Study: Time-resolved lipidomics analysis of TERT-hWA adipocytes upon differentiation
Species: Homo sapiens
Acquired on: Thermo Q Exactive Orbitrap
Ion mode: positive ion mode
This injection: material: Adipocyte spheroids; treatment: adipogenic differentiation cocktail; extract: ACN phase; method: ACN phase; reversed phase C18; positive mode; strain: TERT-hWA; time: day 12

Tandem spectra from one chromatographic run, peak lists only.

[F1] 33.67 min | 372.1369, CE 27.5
51.0154 20
58.9110 19
72.0936 19
90.9774 23
97.0077 100
98.9848 54
124.9445 20
174.9923 47
196.8500 21
222.8894 22
251.0005 35
327.0785 26
340.3363 21

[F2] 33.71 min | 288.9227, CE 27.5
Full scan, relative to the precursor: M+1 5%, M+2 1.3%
90.9773 100
97.0087 2
220.9349 17

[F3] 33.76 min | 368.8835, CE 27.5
52.0113 2
66.0467 7
66.0486 23
90.9772 4
97.0084 7
164.9208 100
172.0170 3
232.9083 62
233.1429 3
284.7656 3
286.8393 3
300.8350 24
306.2791 3
318.8459 53
327.0787 18
336.8561 6
341.8616 9
360.8927 37

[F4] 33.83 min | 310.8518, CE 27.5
71.9497 4
74.0601 4
80.9485 4
97.0060 13
97.0095 7
112.9546 4
133.1605 4
148.9443 5
164.9209 100
207.9100 4
212.0314 5
234.8196 4

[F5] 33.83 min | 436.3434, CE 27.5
65.9751 12
65.9767 80
83.0892 6
90.9773 9
97.0055 12
97.0087 11
124.0179 6
156.0206 7
164.9208 80
183.9629 6
232.9082 94
300.8351 17
300.8961 11
318.8462 30
334.8192 8
356.7999 11
360.8932 27
368.8231 100

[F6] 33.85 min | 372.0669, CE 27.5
53.0238 13
57.0125 12
63.9123 16
65.9910 90
65.9930 100
82.9841 14
87.9208 15
97.0053 27
97.0086 49
98.9847 46
174.9926 26
243.9189 16
322.3020 17
327.0782 37
355.2135 18

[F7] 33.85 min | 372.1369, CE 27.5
62.0103 30
90.9772 53
97.0079 77
98.9848 47
174.9926 50
234.8948 31
274.8808 43
327.0788 100
354.2479 39

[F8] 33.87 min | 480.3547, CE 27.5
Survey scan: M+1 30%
58.0748 21
62.9676 23
90.9774 24
97.0071 100
123.8399 22
168.1764 22
182.0035 24
236.9561 23
294.3648 22
328.8101 22
348.2117 23
378.0783 27
408.8243 27
436.3759 22
447.3346 27

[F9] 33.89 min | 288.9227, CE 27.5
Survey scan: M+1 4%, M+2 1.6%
90.9773 100
97.0056 2
220.9350 18

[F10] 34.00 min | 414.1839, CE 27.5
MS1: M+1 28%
53.9981 40
62.9765 36
93.1097 31
97.0055 58
97.0084 100
164.9208 49
196.9627 37
226.8907 50
278.8991 45
327.0800 48
334.8176 67

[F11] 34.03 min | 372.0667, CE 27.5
63.0251 10
65.9911 100
65.9930 22
97.0067 42
98.9847 31
104.0838 9
104.8685 9
159.0425 15
174.9925 23
189.7734 10
327.0773 19
351.3382 10

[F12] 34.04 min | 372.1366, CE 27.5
73.0089 32
90.9773 39
97.0055 56
97.0084 94
98.9847 85
112.9822 32
174.9930 100
229.8124 40
274.1959 40
327.0779 90

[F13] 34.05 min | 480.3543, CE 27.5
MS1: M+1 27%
71.9602 28
97.0067 100
155.8458 30
182.9340 29
330.1443 36
364.3840 44
375.9405 34
439.8225 43

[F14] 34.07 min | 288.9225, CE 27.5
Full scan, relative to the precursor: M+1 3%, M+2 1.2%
90.9773 100
220.9350 17

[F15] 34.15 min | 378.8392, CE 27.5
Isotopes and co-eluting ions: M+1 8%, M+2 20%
77.0002 4
81.9765 4
82.0538 5
97.0060 9
97.0087 9
127.9332 4
144.0968 5
164.9209 100
246.7664 5
286.0103 5

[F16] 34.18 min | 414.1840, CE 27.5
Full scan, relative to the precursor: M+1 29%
80.0509 24
97.0063 100
100.0399 25
136.0546 26
247.8202 32
264.7874 24
327.0783 38
334.0260 30
349.9362 27
378.0214 33
407.2997 28
409.9954 26

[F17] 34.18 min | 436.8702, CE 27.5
55.9822 5
74.9924 5
87.9568 5
96.9225 6
97.0070 26
135.9749 5
146.0941 5
149.0235 6
164.9207 100
232.9083 96
243.2860 5
300.8365 10
300.8959 16
318.8460 34
354.8607 6
356.8003 14
360.8932 21
368.8228 74

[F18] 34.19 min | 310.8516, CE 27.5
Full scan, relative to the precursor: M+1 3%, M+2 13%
88.9152 3
97.0049 3
97.0077 10
100.9620 3
108.0977 3
112.8474 3
154.0587 3
164.9209 100
189.1216 3
212.0619 3
224.8854 4

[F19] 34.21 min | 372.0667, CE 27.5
64.0050 9
65.9987 100
68.0390 9
97.0071 35
98.9847 22
112.0438 8
135.0274 10
174.9926 21
239.0657 9
274.8804 9
293.2657 9
327.0780 23
341.3507 10

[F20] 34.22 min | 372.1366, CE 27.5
50.0416 24
81.0595 29
90.9771 37
94.9521 28
97.0061 59
97.0088 39
98.9848 100
104.8478 30
130.8602 25
159.9862 27
163.8659 25
174.9928 63
179.8468 25
217.0825 24
223.1557 28
261.8916 27
327.0783 76

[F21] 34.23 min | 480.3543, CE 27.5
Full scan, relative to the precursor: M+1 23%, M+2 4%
55.0697 7
66.0862 100
85.8746 7
90.9774 9
96.9061 8
97.0082 25
108.0147 8
113.8715 9
120.0116 7
209.2147 10
423.4067 9
434.4880 10

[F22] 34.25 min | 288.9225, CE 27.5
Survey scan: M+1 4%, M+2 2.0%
90.9773 100
97.0074 3
220.9350 19

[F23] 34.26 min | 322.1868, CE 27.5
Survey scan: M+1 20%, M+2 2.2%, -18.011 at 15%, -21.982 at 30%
64.9695 13
66.0071 51
66.0090 100
77.0534 12
97.0056 19
97.0087 23
157.0496 16
159.1827 13
160.1938 12
174.0805 13
180.8948 19
199.9026 14
204.1089 12
204.9937 12
293.9886 14

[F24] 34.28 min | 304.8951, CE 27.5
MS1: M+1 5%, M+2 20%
54.9212 4
79.9511 4
90.9773 100
97.0070 14
106.9512 4
129.0514 4
164.9210 11
273.7664 4

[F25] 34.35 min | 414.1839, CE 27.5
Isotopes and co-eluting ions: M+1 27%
66.0879 32
72.0405 31
90.9773 74
97.0054 73
97.0088 100
164.9210 54
237.1929 36
280.3300 38
327.0787 95
353.1968 36
380.9114 32

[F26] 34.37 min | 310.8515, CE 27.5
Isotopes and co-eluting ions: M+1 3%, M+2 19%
53.9800 3
56.9354 3
77.8922 4
97.0075 14
104.0278 4
106.9513 4
108.9294 3
109.9475 3
132.9424 4
160.1199 3
164.9209 100
275.8576 4
295.6956 4

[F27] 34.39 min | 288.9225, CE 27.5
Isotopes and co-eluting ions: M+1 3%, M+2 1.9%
65.9978 9
90.9773 100
97.0080 3
220.9351 19

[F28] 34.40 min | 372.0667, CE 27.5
65.9918 100
87.9286 8
90.9773 8
97.0057 11
97.0087 13
98.9848 19
107.1343 8
120.0376 8
174.9925 16
203.7679 8
238.2238 9
263.9543 8
278.0619 9
327.0786 22

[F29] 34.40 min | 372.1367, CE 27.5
71.0612 30
75.1080 27
80.1108 32
90.9773 39
96.0663 26
97.0083 69
98.9848 100
167.0049 29
174.9925 54
198.9557 30
246.1544 31
251.0002 37
286.2597 26
299.2266 39
327.0785 83

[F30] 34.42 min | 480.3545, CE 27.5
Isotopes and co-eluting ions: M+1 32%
54.0093 29
60.0390 31
67.9593 32
97.0050 40
97.0080 100
102.0221 29
197.0450 37
300.2047 32
304.1287 35
309.3265 33

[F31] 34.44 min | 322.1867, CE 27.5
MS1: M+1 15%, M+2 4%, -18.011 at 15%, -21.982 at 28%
59.0652 7
66.0087 100
97.0079 31
157.0497 13
180.8952 10
187.0966 12
304.3329 10
309.3055 9

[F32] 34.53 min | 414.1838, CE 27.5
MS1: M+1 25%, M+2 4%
53.0414 8
65.9634 100
68.8954 10
90.9773 16
97.0053 19
97.0086 23
100.1127 11
103.9497 9
164.9208 19
173.0310 10
300.1601 11
327.0786 24
334.8175 11
366.3170 13

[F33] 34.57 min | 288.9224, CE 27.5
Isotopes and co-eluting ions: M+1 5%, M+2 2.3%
90.9773 100
97.0070 3
220.9348 17

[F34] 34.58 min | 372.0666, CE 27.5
65.9905 27
65.9925 100
97.0056 18
97.0084 31
98.9847 35
118.1351 10
121.8886 10
164.9209 12
174.9926 12
189.1218 10
254.8515 11
259.0540 10
312.8560 10
327.0786 19
330.8883 10

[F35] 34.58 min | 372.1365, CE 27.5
72.9386 30
90.9773 73
97.0056 69
97.0087 56
98.9848 89
146.1645 30
164.9208 49
170.2142 36
174.9927 81
251.0002 43
280.7959 31
327.0782 100
342.1026 34

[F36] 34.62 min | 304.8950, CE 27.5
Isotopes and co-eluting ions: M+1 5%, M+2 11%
90.9773 100
97.0059 8
164.9210 7
256.0451 4

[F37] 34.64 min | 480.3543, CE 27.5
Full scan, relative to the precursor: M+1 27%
65.9755 21
65.9773 100
97.0053 16
97.0086 27
140.9578 9
164.9211 11
175.0515 8
306.8518 11
324.1336 8
419.3953 9
439.7934 8
445.9283 10
472.2276 8

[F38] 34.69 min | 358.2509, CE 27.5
55.9619 9
61.9797 9
90.9771 14
91.0549 100
97.0080 28
149.0237 41
164.9208 66
168.8477 10
209.0813 11
215.0841 15
222.8794 32
232.9078 11

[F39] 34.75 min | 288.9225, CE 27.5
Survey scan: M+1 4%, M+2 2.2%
90.9773 100
220.9349 18

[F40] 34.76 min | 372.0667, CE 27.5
60.9294 7
65.9923 100
90.9774 11
97.0058 17
97.0090 15
98.9847 20
108.0347 8
119.1552 8
163.1236 10
174.9924 10
240.1553 10
326.3321 11
327.0789 21

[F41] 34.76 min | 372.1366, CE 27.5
90.9773 55
97.0056 41
97.0085 79
98.9849 94
174.9925 80
183.1347 32
216.9189 31
327.0784 100
333.1345 38
335.6649 40

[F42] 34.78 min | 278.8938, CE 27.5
57.0708 20
80.9486 34
90.9773 5
97.0074 5
149.0236 100
164.9209 17
167.0343 6
191.0706 12
209.0812 18

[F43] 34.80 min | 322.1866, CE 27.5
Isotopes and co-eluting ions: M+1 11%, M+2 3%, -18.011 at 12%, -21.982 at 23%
62.0479 8
66.0288 100
68.9142 7
97.0072 36
100.1129 9
102.9154 9
157.0499 11
180.8949 9
187.0968 16
264.8463 9

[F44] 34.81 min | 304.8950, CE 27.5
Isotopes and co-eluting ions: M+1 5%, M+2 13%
65.9891 36
77.8810 3
84.0298 3
90.9773 100
97.0084 10
100.8537 3
149.8971 3
155.1423 3
164.9209 4
188.1330 3
195.9030 3
291.2855 4

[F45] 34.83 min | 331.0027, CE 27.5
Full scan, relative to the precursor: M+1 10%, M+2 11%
59.0353 6
59.0822 5
80.9486 14
86.9971 6
88.9378 5
97.0071 19
98.9013 6
98.9848 100
159.0421 26
164.9209 7
176.9893 17
178.1012 6
204.9131 8
265.2847 6
302.8687 11

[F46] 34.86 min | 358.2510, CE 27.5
90.9772 17
91.0549 100
96.1242 7
97.0063 26
149.0237 29
151.9035 7
164.9207 50
203.0439 8
205.8604 8
209.0809 10
215.0834 21
222.8798 40
275.1414 8

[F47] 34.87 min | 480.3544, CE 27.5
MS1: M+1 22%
97.0054 42
97.0080 100
132.1127 38
152.9755 37
258.1068 36
277.3139 36
306.8531 43
315.7092 35
356.2532 37
439.7671 40
440.9762 42

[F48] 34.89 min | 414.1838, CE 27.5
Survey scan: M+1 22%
63.9103 28
97.0060 46
97.0085 31
120.8590 31
164.9210 44
223.0173 30
225.9229 29
327.0786 100
369.1266 63

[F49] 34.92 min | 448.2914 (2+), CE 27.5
66.4060 5
66.4099 20
66.4118 22
90.9772 8
97.0059 10
97.0091 9
107.9671 7
158.9645 7
164.9208 32
185.0813 7
213.7731 5
226.9516 7
294.8791 11
295.1902 5
306.8523 100
371.5782 6
508.6366 5
632.5511 5

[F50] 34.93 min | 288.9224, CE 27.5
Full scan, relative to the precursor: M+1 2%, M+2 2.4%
90.9773 100
220.9349 19

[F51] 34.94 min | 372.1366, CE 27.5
65.9989 100
72.9831 9
90.9773 17
97.0050 8
97.0077 34
98.9847 20
132.9993 9
159.1023 9
159.9872 8
164.9206 10
174.9925 19
217.1623 10
240.9154 8
245.1637 9
258.7437 8
284.8364 8
297.1213 9
327.0778 13

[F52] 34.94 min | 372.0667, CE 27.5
51.0314 17
65.9908 78
65.9928 100
90.9773 31
97.0063 43
98.9849 52
161.1470 14
174.9922 22
198.0086 17
251.0011 19
267.0000 14
327.0786 25

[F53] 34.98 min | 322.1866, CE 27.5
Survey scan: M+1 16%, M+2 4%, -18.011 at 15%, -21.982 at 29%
60.9958 21
65.0459 22
97.0063 100
157.0500 27
158.1760 21
180.8950 28
183.8656 21
187.0970 43
213.9586 24
279.7282 25
297.2688 25

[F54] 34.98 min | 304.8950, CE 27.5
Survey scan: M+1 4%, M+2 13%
60.9589 3
78.1014 3
90.9773 100
93.1054 3
97.0060 4
97.0085 3
116.1003 3
160.8100 3
164.9209 4
178.1718 3
187.0976 4
230.1205 3
